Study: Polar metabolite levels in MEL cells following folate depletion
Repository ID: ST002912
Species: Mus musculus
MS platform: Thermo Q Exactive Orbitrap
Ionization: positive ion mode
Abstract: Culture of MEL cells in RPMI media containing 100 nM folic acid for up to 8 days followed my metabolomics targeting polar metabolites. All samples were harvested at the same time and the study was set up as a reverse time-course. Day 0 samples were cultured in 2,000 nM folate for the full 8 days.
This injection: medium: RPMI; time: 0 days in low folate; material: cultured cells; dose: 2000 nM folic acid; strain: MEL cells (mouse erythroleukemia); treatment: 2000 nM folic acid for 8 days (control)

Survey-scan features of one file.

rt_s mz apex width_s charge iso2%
604 309.129 1.5e5 11 - -
604 277.199 1.5e5 7 - -
604 404.069 1.2e5 10 - -
604 332.562 1.0e5 7 - -
604 291.069 9.6e4 7 - -
604 263.087 9.6e4 7 1 -
604 326.070 9.4e4 16 - -
604 476.161 9.2e4 7 - -
604 374.095 8.4e4 7 - -
604 416.212 8.1e4 7 - -
604 346.037 8.0e4 7 - -
604 332.045 7.8e4 5 - -
604 339.091 7.0e4 7 - -
604 465.993 7.0e4 7 - -
604 430.228 6.8e4 7 - -
606 611.102 4.1e5 11 - -
606 199.021 3.2e5 14 - -
606 114.091 2.8e5 50 - -
606 365.105 2.6e5 17 1 -
606 664.115 2.4e5 16 - -
606 72.081 2.2e5 11 - -
606 173.021 1.8e5 7 - -
606 383.039 1.2e5 7 - -
606 531.136 1.2e5 16 - -
606 348.023 1.0e5 9 - -
606 278.086 9.3e4 7 - -
606 472.000 9.2e4 7 - -
606 297.058 8.7e4 9 - -
606 306.075 8.4e4 7 - -
606 281.062 8.1e4 18 - -
606 506.014 8.1e4 14 - -
606 460.269 7.1e4 103 - -
606 390.073 6.7e4 16 - -
606 302.123 6.7e4 5 - -
606 421.321 6.3e4 7 - -
606 376.016 5.7e4 16 - -
608 450.019 6.2e5 13 1 -
608 136.062 5.7e5 57 - -
608 340.027 4.5e5 32 - -
608 271.103 2.5e5 11 - -
608 746.384 2.4e5 9 - -
608 378.150 2.1e5 13 - -
608 221.003 2.0e5 16 - -
608 491.032 1.3e5 18 1 -
608 332.068 1.0e5 11 - -
608 277.179 7.7e4 7 - -
608 356.242 7.5e4 7 - -
608 299.042 6.5e4 7 - -
608 409.183 5.7e4 27 - -
608 283.190 5.7e4 9 - -
610 234.108 7.7e5 16 - -
610 522.136 5.5e5 10 1 -
610 158.165 4.3e5 55 - -
610 184.157 3.3e5 14 - -
610 184.085 3.1e5 14 - -
610 130.159 3.0e5 235 - -
610 302.063 2.4e5 17 - -
610 284.053 2.2e5 16 - -
610 310.113 1.9e5 27 - -
610 214.180 1.8e5 216 - -
610 450.005 1.7e5 13 - -
610 239.148 1.6e5 219 - -
610 313.143 1.5e5 24 - -
610 90.091 1.5e5 44 - -
610 297.042 1.4e5 3 - -
610 210.197 1.2e5 48 - -
610 389.166 1.1e5 7 - -
610 291.130 1.1e5 11 - -
610 468.016 1.0e5 14 - -
610 313.175 1.0e5 7 - -
610 252.144 9.0e4 38 - -
610 519.179 8.8e4 18 - -
610 256.175 8.6e4 18 - -
610 237.196 8.0e4 9 - -
610 276.167 7.7e4 7 - -
610 511.096 7.3e4 9 - -
610 620.434 6.2e4 9 - -
610 325.112 6.0e4 7 - -
610 378.070 5.9e4 7 - -
610 328.124 5.7e4 11 - -
613 250.092 4.7e5 10 - -
613 361.051 3.9e5 10 - -
613 249.063 3.3e5 14 - -
613 256.094 2.8e5 18 1 -
613 192.050 2.8e5 50 - -
613 172.116 2.4e5 248 - -
613 124.087 1.6e5 242 - -
613 181.083 1.3e5 14 - -
613 249.108 1.2e5 11 - -
613 344.207 1.1e5 18 - -
613 273.119 1.1e5 13 - -
613 337.040 1.0e5 11 - -
613 345.140 8.7e4 16 - -
613 275.135 8.0e4 11 - -
615 315.058 7.9e5 11 1 -
615 174.040 3.7e5 53 - -
615 755.141 3.1e5 16 1 -
615 428.179 3.1e5 10 - -
615 652.052 2.6e5 21 - -
615 228.232 1.2e5 11 - -
615 241.154 1.2e5 200 - -
615 172.072 1.1e5 14 - -
615 331.002 9.3e4 9 - -
615 482.405 8.6e4 7 - -
615 277.179 6.6e4 7 - -
615 297.040 6.5e4 7 - -
615 444.308 6.5e4 9 - -
615 479.130 6.4e4 9 - -
615 344.227 6.0e4 25 - -
615 352.320 5.7e4 11 - -
615 275.052 5.7e4 9 - -
617 422.036 7.0e5 14 1 7
617 405.009 5.7e5 13 1 -
617 168.065 2.9e5 16 - -
617 112.050 2.1e5 11 - -
617 187.080 2.0e5 18 - -
617 646.041 1.9e5 16 - -
617 572.067 1.9e5 11 - -
617 760.584 1.9e5 37 - -
617 184.090 1.9e5 9 - -
617 247.048 1.7e5 27 - -
617 791.154 1.7e5 16 - -
617 325.043 1.7e5 22 - -
617 732.553 1.2e5 16 - -
617 126.055 1.2e5 21 - -
617 415.042 9.4e4 121 - -
617 282.118 9.2e4 11 - -
617 269.211 9.0e4 7 - -
617 290.269 8.5e4 32 - -
617 70.065 8.3e4 9 - -
617 86.060 7.3e4 9 - -
617 358.201 7.1e4 23 - -
617 300.084 7.1e4 7 - -
617 371.326 7.0e4 200 - -
617 332.156 6.3e4 14 - -
617 361.135 6.3e4 32 - -
617 394.352 6.3e4 21 - -
617 456.200 6.0e4 18 - -
617 272.112 5.9e4 7 - -
617 255.046 5.8e4 14 - -
620 166.071 6.1e5 16 - -
620 144.066 3.6e5 21 - -
620 286.103 1.0e5 44 - -
620 653.146 9.8e4 9 - -
620 343.123 9.3e4 29 - -
620 341.028 8.2e4 7 - -
620 322.017 7.6e4 16 - -
620 758.567 7.3e4 11 - -
621 292.102 1.9e5 15 - -
622 171.005 5.4e5 11 - -
622 274.092 1.9e5 14 - -
622 637.135 1.0e5 16 - -
622 254.175 5.8e4 9 - -
624 868.137 3.9e5 14 - -
624 258.662 1.8e5 33 - -
624 192.987 1.7e5 9 - -
624 188.032 1.3e5 9 - -
624 242.042 1.2e5 9 - -
624 950.617 1.1e5 16 - -
624 170.117 7.5e4 39 - -
624 227.175 7.4e4 41 - -
624 761.588 7.4e4 9 - -
626 237.108 4.8e5 53 - -
626 191.066 3.5e5 16 - -
626 492.008 3.3e5 13 1 -
626 282.035 2.9e5 10 - -
626 409.138 1.8e5 26 1 -
626 365.113 1.2e5 11 - -
626 388.181 1.1e5 21 - -
626 513.977 9.9e4 13 1 -
626 148.097 9.9e4 48 - -
626 158.081 8.3e4 32 - -
626 200.128 7.6e4 37 - -
626 407.095 7.5e4 11 - -
626 263.106 7.4e4 22 - -
626 237.196 6.8e4 9 - -
628 276.119 6.6e5 13 1 -
629 708.512 1.2e5 90 - -
629 346.047 1.2e5 18 - -
629 493.108 9.7e4 9 - -
629 222.097 8.0e4 32 - -
629 316.284 7.5e4 46 - -
629 434.572 7.3e4 11 - -
629 128.071 7.0e4 30 - -
629 212.212 7.0e4 41 - -
629 708.254 6.8e4 18 - -
629 143.040 6.8e4 35 - -
629 87.092 6.7e4 39 - -
629 250.092 6.1e4 7 - -
631 347.167 1.0e5 12 - -
631 568.184 9.5e4 11 - -
631 141.139 9.4e4 48 - -
631 198.112 8.5e4 198 - -
632 297.084 1.4e5 14 - -
632 475.215 8.5e4 10 1 -
632 298.078 6.0e4 16 - -
633 241.031 7.5e5 14 - -
633 165.088 4.9e5 28 - -
633 204.134 1.8e5 14 - -
633 371.036 1.6e5 12 - -
